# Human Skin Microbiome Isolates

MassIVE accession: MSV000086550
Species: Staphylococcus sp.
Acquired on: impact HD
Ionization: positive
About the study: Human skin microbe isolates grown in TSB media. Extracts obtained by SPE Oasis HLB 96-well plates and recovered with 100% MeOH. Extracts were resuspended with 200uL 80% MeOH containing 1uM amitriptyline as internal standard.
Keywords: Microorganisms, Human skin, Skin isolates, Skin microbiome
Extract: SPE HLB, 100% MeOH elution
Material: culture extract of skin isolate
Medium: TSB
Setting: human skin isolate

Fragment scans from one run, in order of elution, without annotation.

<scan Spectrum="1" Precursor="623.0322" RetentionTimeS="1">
<MZ>289.929 290.914 331.942 351.951 353.945 373.955 393.962 395.958 413.969 415.966 455.983 457.979 475.990 477.985 478.983 540.004 541.008 558.015 623.032</MZ>
<rel>7 4 11 8 5 4 21 4 13 12 16 6 23 35 4 100 9 33 81</rel>
</scan>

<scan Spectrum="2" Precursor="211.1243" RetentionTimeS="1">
<MZ>70.027 86.062 92.986 98.026 104.979 111.994 114.060 116.980 122.993 126.048 127.056 132.980 134.995 137.012 138.100 140.111 148.987 154.047 155.127 166.097 183.126 211.125</MZ>
<rel>38 21 11 32 23 7 40 8 46 8 7 10 27 8 77 8 9 100 18 9 41 88</rel>
</scan>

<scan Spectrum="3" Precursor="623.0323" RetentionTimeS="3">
<MZ>269.921 289.930 290.915 291.926 331.942 333.939 351.951 353.945 373.955 393.963 395.958 413.970 415.966 455.982 457.979 475.988 477.985 478.982 540.003 541.006 558.014 623.032</MZ>
<rel>5 7 4 4 15 4 10 4 4 24 5 13 17 20 6 21 38 4 100 10 33 85</rel>
</scan>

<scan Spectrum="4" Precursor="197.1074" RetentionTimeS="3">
<MZ>70.027 72.042 72.898 98.027 98.941 100.041 111.996 124.082 124.989 125.089 132.929 136.988 137.042 141.114 146.994 150.943 153.039 154.047 155.054 169.109 180.076 197.108</MZ>
<rel>31 19 7 28 13 12 9 47 14 5 8 6 9 9 6 11 29 100 10 46 6 37</rel>
</scan>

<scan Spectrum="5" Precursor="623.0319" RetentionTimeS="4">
<MZ>269.923 289.929 290.913 329.948 331.943 351.949 353.945 373.955 393.963 395.958 413.970 415.966 455.982 457.978 475.989 477.986 540.004 541.006 558.015 623.032</MZ>
<rel>5 5 4 4 12 8 4 5 23 4 15 14 19 7 24 41 100 9 33 88</rel>
</scan>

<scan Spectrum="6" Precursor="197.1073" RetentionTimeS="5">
<MZ>70.027 72.043 72.900 98.028 98.942 98.967 100.043 124.082 124.990 125.087 126.049 132.930 136.991 141.110 150.942 152.081 153.040 154.048 155.052 169.109 195.092 197.107</MZ>
<rel>46 12 8 25 13 5 8 44 16 5 7 13 10 17 7 7 12 100 10 49 7 33</rel>
</scan>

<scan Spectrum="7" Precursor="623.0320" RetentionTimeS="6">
<MZ>289.929 290.914 291.925 329.948 331.943 351.951 353.947 373.955 393.963 395.959 413.970 415.965 455.982 457.978 475.989 477.984 540.004 541.007 558.014 623.032</MZ>
<rel>7 5 4 4 12 9 5 5 23 4 14 14 20 6 22 36 100 8 34 91</rel>
</scan>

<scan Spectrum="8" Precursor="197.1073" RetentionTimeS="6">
<MZ>70.027 72.043 90.913 92.986 98.027 100.043 111.997 116.956 120.977 124.082 124.991 132.931 136.990 141.111 142.926 150.939 153.039 154.048 155.049 169.110 180.076 197.106</MZ>
<rel>32 8 3 4 26 13 6 4 5 39 10 13 7 14 5 7 12 100 5 40 5 23</rel>
</scan>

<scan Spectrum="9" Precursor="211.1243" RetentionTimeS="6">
<MZ>70.027 86.060 98.027 98.970 104.980 111.996 114.059 114.965 116.982 122.993 130.972 134.994 138.100 149.012 153.038 154.048 155.053 155.128 161.014 183.126 194.093 211.124</MZ>
<rel>38 14 31 9 22 9 31 7 7 36 7 18 55 10 16 100 11 18 8 55 11 71</rel>
</scan>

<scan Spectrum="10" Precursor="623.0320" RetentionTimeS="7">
<MZ>269.923 287.935 289.929 290.914 329.948 331.943 333.937 351.950 353.947 373.956 393.963 395.960 413.970 415.966 455.981 457.977 475.989 477.985 540.003 541.007 558.014 623.032</MZ>
<rel>5 4 7 4 4 12 4 8 4 5 22 5 14 13 17 6 21 38 100 10 31 86</rel>
</scan>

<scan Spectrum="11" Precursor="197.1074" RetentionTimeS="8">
<MZ>70.026 72.043 98.027 98.941 100.041 111.996 116.956 118.977 124.082 124.990 132.929 134.968 137.046 141.110 142.926 150.945 153.041 154.048 155.051 165.008 169.108 197.106</MZ>
<rel>45 6 34 9 12 6 5 6 39 10 15 7 6 12 7 14 14 100 11 8 28 35</rel>
</scan>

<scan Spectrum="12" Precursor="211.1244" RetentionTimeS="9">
<MZ>70.026 72.006 86.060 86.967 92.986 98.027 104.981 111.998 114.060 116.982 122.993 130.971 132.980 134.994 137.012 137.043 138.100 153.041 154.048 155.130 183.125 211.125</MZ>
<rel>75 11 47 14 11 34 23 13 60 21 51 11 14 32 9 13 73 20 100 21 33 84</rel>
</scan>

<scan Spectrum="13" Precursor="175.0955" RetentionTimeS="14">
<MZ>68.010 70.026 72.041 84.045 100.974 102.992 110.972 114.994 116.039 118.055 118.988 130.068 133.006 137.000 151.020 158.069 175.098</MZ>
<rel>3 100 7 4 6 7 3 4 12 4 14 14 7 8 4 4 3</rel>
</scan>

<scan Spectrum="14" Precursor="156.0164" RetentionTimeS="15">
<MZ>70.027 71.913 74.976 82.944 83.024 83.979 86.940 87.982 92.986 93.010 98.944 98.988 101.993 102.989 110.039 111.997 112.056 112.960 121.004 130.035 130.972 148.984</MZ>
<rel>15 4 5 16 14 18 7 4 100 8 6 10 9 6 17 29 9 12 5 18 7 6</rel>
</scan>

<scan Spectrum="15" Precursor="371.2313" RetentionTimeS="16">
<MZ>118.056 119.060 140.041 167.093 194.107 195.091 196.095 237.117 254.145 255.148</MZ>
<rel>51 4 3 6 14 68 8 5 100 15</rel>
</scan>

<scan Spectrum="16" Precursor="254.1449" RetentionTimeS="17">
<MZ>70.026 98.026 122.066 125.041 166.109 167.094 194.107 195.091 196.095 254.144</MZ>
<rel>4 14 4 25 4 42 11 100 7 9</rel>
</scan>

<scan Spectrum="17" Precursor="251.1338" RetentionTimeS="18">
<MZ>70.026 98.026 110.040 122.066 125.041 166.109 167.093 178.111 194.107 195.091 196.095 251.133</MZ>
<rel>4 10 34 4 23 3 42 9 11 100 4 5</rel>
</scan>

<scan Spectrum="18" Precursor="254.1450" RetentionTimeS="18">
<MZ>70.026 98.027 122.066 125.041 166.109 167.094 194.107 195.091 196.095 254.145</MZ>
<rel>5 13 4 25 4 44 11 100 7 9</rel>
</scan>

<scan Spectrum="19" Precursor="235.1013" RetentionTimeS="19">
<MZ>70.026 81.008 82.016 83.023 93.010 110.039 111.043 121.009 128.020 137.043 146.033 149.044 154.048 162.078 166.036 207.104 217.089 235.101</MZ>
<rel>6 3 8 4 4 100 4 4 3 4 17 3 5 16 5 6 7 44</rel>
</scan>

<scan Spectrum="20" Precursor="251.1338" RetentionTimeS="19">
<MZ>70.026 98.027 110.040 122.066 125.041 130.972 154.048 166.110 167.093 178.111 194.107 195.091 196.094 251.133</MZ>
<rel>3 10 28 4 24 4 3 4 42 11 14 100 4 6</rel>
</scan>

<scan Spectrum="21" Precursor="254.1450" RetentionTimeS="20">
<MZ>70.026 98.026 122.067 125.041 166.109 167.094 194.107 195.091 196.095 254.145</MZ>
<rel>4 11 3 22 4 43 14 100 7 10</rel>
</scan>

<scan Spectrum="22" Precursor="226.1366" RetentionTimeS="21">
<MZ>70.027 84.045 98.027 112.044 125.041 126.045 136.084 153.040 154.048 181.110 209.108 210.112 226.136</MZ>
<rel>11 12 3 7 100 5 4 8 48 18 88 6 6</rel>
</scan>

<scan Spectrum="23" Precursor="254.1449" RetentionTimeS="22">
<MZ>70.026 98.026 122.067 125.041 166.109 167.094 194.107 195.091 196.094 254.145</MZ>
<rel>4 13 4 23 4 44 16 100 7 10</rel>
</scan>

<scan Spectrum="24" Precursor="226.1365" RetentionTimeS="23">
<MZ>70.027 84.045 98.026 99.058 110.039 112.045 125.041 126.045 127.057 136.084 138.100 153.040 154.048 155.052 181.111 183.127 209.108 210.112 211.124 226.136</MZ>
<rel>20 19 6 5 3 10 100 6 10 5 4 11 60 4 17 5 82 5 6 5</rel>
</scan>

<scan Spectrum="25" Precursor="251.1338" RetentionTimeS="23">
<MZ>70.026 98.026 110.039 122.066 125.041 166.109 167.094 178.111 194.107 195.091 196.095 251.133</MZ>
<rel>4 12 17 4 23 5 46 6 16 100 4 3</rel>
</scan>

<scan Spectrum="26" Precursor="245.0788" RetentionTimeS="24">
<MZ>70.027 125.041 153.076 181.074 182.078</MZ>
<rel>4 40 12 100 6</rel>
</scan>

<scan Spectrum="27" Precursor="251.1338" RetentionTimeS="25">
<MZ>70.026 98.026 110.040 122.067 125.041 167.094 178.111 194.107 195.091 196.095 251.134</MZ>
<rel>4 12 18 3 22 37 6 10 100 4 3</rel>
</scan>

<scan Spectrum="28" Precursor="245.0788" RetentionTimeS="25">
<MZ>70.026 84.008 125.041 153.076 181.074 182.077</MZ>
<rel>4 4 41 11 100 5</rel>
</scan>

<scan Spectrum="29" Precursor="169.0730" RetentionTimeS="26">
<MZ>70.027 72.005 77.002 80.022 91.021 92.024 94.036 96.047 98.027 103.021 104.025 108.022 119.042 120.051 121.054 122.061 125.078 141.075 152.047 154.047 155.035 169.073</MZ>
<rel>58 16 5 4 12 8 9 13 23 48 100 4 4 35 95 7 4 9 4 4 5 32</rel>
</scan>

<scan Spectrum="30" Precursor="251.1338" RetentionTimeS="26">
<MZ>98.026 110.039 122.067 125.041 167.093 178.111 194.107 195.091 196.094 251.134</MZ>
<rel>10 23 3 19 32 8 7 100 4 5</rel>
</scan>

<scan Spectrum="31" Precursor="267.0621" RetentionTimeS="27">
<MZ>70.025 84.045 98.942 107.017 110.039 112.960 120.050 125.044 129.073 130.973 136.048 146.035 148.985 156.051 166.997 176.034 176.982 179.059 181.075 194.999 203.058 267.060</MZ>
<rel>23 12 11 24 34 9 29 14 8 100 29 7 52 7 22 18 17 23 9 9 40 30</rel>
</scan>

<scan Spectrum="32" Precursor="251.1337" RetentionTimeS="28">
<MZ>70.026 98.026 110.039 122.067 125.041 167.094 178.111 194.107 195.091 196.094 251.133</MZ>
<rel>4 12 38 3 23 32 12 5 100 4 6</rel>
</scan>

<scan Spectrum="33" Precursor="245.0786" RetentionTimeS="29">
<MZ>70.026 125.041 153.076 181.074 182.077</MZ>
<rel>5 43 11 100 6</rel>
</scan>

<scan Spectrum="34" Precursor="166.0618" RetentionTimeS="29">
<MZ>77.001 79.017 91.019 93.035 103.021 104.025 120.050 121.054</MZ>
<rel>5 5 10 7 100 5 98 6</rel>
</scan>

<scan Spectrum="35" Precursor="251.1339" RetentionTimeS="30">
<MZ>70.026 82.016 93.010 98.026 110.039 122.066 125.041 166.036 167.093 178.111 194.107 195.091 196.095 251.133</MZ>
<rel>3 3 3 9 50 3 21 4 31 13 5 100 5 8</rel>
</scan>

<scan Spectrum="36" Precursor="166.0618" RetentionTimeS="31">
<MZ>77.001 79.017 91.020 93.036 103.021 104.025 120.050 121.053</MZ>
<rel>5 5 11 8 98 5 100 5</rel>
</scan>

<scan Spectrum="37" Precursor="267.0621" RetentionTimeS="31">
<MZ>98.025 98.942 107.017 110.041 112.957 113.039 116.038 120.052 122.046 129.075 130.972 136.047 148.985 166.998 176.032 176.983 183.127 194.993 203.059 211.124 221.071 267.062</MZ>
<rel>10 21 30 31 11 14 8 37 11 9 89 25 60 35 78 34 10 14 100 12 9 81</rel>
</scan>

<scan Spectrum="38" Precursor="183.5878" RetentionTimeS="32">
<MZ>83.024 86.061 93.010 110.039 116.039 156.051</MZ>
<rel>13 8 11 100 4 4</rel>
</scan>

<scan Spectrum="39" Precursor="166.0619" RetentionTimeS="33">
<MZ>77.001 79.017 91.019 93.035 103.021 104.025 120.051 121.054</MZ>
<rel>4 6 10 8 100 5 99 6</rel>
</scan>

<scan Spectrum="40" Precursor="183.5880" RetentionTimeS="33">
<MZ>70.027 83.024 86.061 93.011 110.039 111.043 116.040 156.051</MZ>
<rel>4 13 12 10 100 4 4 5</rel>
</scan>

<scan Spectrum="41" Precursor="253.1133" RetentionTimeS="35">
<MZ>70.027 81.008 82.016 83.024 93.009 95.026 98.026 110.039 111.041 125.041 130.972 136.047 148.984 166.037 167.094 178.110 190.113 194.106 195.092 196.093 223.136 251.135</MZ>
<rel>3 4 6 7 7 4 6 100 4 11 9 4 4 3 15 12 3 4 42 7 4 8</rel>
</scan>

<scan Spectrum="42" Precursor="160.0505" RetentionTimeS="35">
<MZ>92.986 115.023 117.026 130.036 130.973 131.041 132.052 142.038 143.045 144.049 158.033 160.051</MZ>
<rel>8 25 19 100 4 12 28 8 34 4 4 31</rel>
</scan>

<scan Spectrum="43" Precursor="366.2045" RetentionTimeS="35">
<MZ>86.061 105.037 110.040 111.042 120.050 136.049 138.039 156.052 166.036 167.036 169.073 178.110 181.074 190.114 195.091 197.105 203.080 223.137 234.105 235.102 251.134 253.111</MZ>
<rel>6 5 100 9 4 4 5 10 48 4 5 18 10 7 5 4 4 15 27 20 24 6</rel>
</scan>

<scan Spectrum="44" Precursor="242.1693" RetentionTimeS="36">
<MZ>84.045 85.004 86.061 96.047 98.942 112.045 113.003 113.076 114.011 120.052 125.041 141.075 152.117 153.078 169.073 170.080 180.116 181.074 197.143 225.141 226.143 242.168</MZ>
<rel>43 22 25 11 7 27 22 68 9 8 29 89 55 7 9 10 9 92 51 100 7 8</rel>
</scan>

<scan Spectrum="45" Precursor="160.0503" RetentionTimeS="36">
<MZ>92.986 105.037 115.023 117.027 118.033 130.036 131.042 132.052 142.038 143.046 158.034 160.051</MZ>
<rel>8 4 19 14 3 100 8 21 7 31 3 35</rel>
</scan>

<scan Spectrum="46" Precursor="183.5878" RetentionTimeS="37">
<MZ>70.026 83.023 86.061 93.010 110.039 111.043 156.051</MZ>
<rel>4 13 14 10 100 5 5</rel>
</scan>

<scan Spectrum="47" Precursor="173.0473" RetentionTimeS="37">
<MZ>103.021 128.020 129.028 130.036 131.039 133.023 145.049 146.034 155.033 173.047</MZ>
<rel>14 22 7 100 7 4 62 12 3 67</rel>
</scan>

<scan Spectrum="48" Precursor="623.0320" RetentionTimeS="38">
<MZ>269.922 287.934 289.929 290.913 291.925 309.939 329.947 331.943 351.950 353.945 393.963 395.960 413.971 415.966 455.982 457.980 475.990 477.984 540.004 541.006 558.015 623.031</MZ>
<rel>5 4 6 4 4 4 4 13 9 4 23 5 14 13 20 7 23 39 100 10 35 86</rel>
</scan>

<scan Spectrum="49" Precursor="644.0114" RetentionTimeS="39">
<MZ>110.040 129.073 147.085 211.092 226.137 238.098 244.149 245.152 266.103 284.084 302.091 309.143 316.197 330.102 331.103 332.104 401.143 425.193 580.305 581.310 642.326 644.009</MZ>
<rel>7 14 13 7 20 7 100 10 14 8 6 10 7 59 9 7 12 6 68 37 11 56</rel>
</scan>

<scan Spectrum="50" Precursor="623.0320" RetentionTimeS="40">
<MZ>125.962 269.922 289.929 331.942 333.939 351.950 353.947 393.962 413.970 415.965 455.982 457.977 475.989 477.986 478.983 540.003 541.007 558.015 623.032</MZ>
<rel>4 4 8 12 4 8 5 20 14 14 19 5 20 34 4 100 9 32 90</rel>
</scan>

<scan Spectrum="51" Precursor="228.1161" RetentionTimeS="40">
<MZ>70.026 84.045 85.004 86.061 96.047 110.040 113.003 113.076 124.046 124.990 134.995 141.075 142.077 169.073 181.073 211.088</MZ>
<rel>4 4 21 10 12 5 12 66 4 4 5 100 4 17 3 13</rel>
</scan>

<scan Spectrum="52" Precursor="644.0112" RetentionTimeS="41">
<MZ>129.075 136.031 147.085 169.073 211.088 226.137 228.118 244.148 245.153 266.100 309.142 315.190 330.101 331.109 553.284 580.308 581.306 583.313 622.028 642.324 644.011</MZ>
<rel>14 6 14 9 11 15 6 100 11 10 6 13 81 11 8 75 18 8 9 20 62</rel>
</scan>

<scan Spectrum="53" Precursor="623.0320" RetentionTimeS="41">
<MZ>125.962 269.921 289.929 291.925 331.944 351.950 353.945 373.956 393.963 413.971 415.967 455.982 457.977 475.990 477.985 540.004 541.006 558.016 623.031</MZ>
<rel>4 5 7 4 12 9 4 4 22 15 14 22 6 23 36 100 8 34 87</rel>
</scan>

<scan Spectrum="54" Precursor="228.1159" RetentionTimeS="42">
<MZ>70.027 84.044 85.003 86.061 96.046 110.040 113.003 113.076 122.993 124.046 124.990 130.972 134.994 141.075 142.077 169.073 211.087</MZ>
<rel>3 5 23 9 8 3 9 54 5 4 4 4 4 100 4 13 14</rel>
</scan>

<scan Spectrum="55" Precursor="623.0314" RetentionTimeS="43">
<MZ>269.921 289.931 290.912 329.947 331.943 333.938 351.951 352.935 353.946 393.962 395.958 413.970 415.965 455.982 457.978 475.988 477.985 540.003 541.008 558.015 623.032</MZ>
<rel>5 8 4 5 11 5 7 4 5 22 4 14 15 19 6 22 37 100 10 33 96</rel>
</scan>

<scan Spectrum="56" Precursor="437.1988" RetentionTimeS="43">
<MZ>70.027 86.060 110.040 136.048 137.051 156.051 203.082 204.086 207.092 230.095 435.226</MZ>
<rel>18 3 22 81 8 24 100 14 26 4 4</rel>
</scan>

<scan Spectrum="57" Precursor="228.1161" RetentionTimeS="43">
<MZ>70.027 84.045 85.004 86.061 96.046 110.040 113.003 113.076 114.078 122.995 124.046 124.991 130.973 134.996 141.075 142.079 169.073 211.088</MZ>
<rel>4 5 24 8 10 4 11 52 3 3 3 4 4 5 100 4 16 12</rel>
</scan>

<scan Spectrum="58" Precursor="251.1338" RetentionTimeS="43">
<MZ>81.008 82.016 83.023 86.061 93.010 95.026 110.040 120.050 121.008 130.035 130.973 148.985 166.036 166.998 167.094 170.082 178.111 190.113 195.091 223.136 234.106 251.132</MZ>
<rel>6 11 6 8 5 4 100 6 4 4 11 7 13 5 4 4 27 4 8 6 5 22</rel>
</scan>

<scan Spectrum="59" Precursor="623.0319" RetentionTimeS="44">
<MZ>287.934 289.929 290.915 291.925 329.948 331.943 351.951 353.945 373.956 393.962 413.970 415.965 455.981 457.978 475.990 477.984 540.004 541.006 558.014 623.031</MZ>
<rel>4 6 4 4 4 12 9 4 4 21 14 13 18 6 22 38 100 9 31 85</rel>
</scan>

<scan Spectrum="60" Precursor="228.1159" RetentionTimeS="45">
<MZ>84.046 85.004 86.060 96.047 110.040 113.003 113.076 124.046 141.075 142.079 169.073 211.088</MZ>
<rel>6 23 8 9 3 9 51 5 100 4 15 15</rel>
</scan>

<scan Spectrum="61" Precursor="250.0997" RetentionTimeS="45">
<MZ>70.027 81.007 82.017 83.023 84.044 86.060 93.010 95.027 98.941 110.039 111.041 120.052 130.974 138.036 148.985 166.036 178.110 179.114 195.092 223.136 231.102 234.106</MZ>
<rel>6 4 4 7 17 5 9 6 4 100 11 5 9 4 6 9 26 4 5 7 6 4</rel>
</scan>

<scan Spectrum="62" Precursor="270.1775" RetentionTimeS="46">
<MZ>70.027 84.045 86.060 98.026 110.037 112.056 113.076 130.973 138.100 141.076 148.986 166.098 166.997 176.984 183.127 184.131 211.124 212.129 253.150 270.177</MZ>
<rel>5 6 9 27 7 3 7 15 13 13 13 17 4 3 78 6 100 8 5 14</rel>
</scan>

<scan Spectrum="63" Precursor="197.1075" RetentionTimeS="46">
<MZ>70.026 72.043 84.043 98.026 98.944 100.043 103.021 120.050 121.051 124.083 124.991 130.973 132.931 137.044 141.111 150.943 153.039 154.047 155.053 169.110 195.094 197.109</MZ>
<rel>48 7 13 57 11 15 29 36 7 37 8 10 9 5 14 11 15 100 12 43 10 30</rel>
</scan>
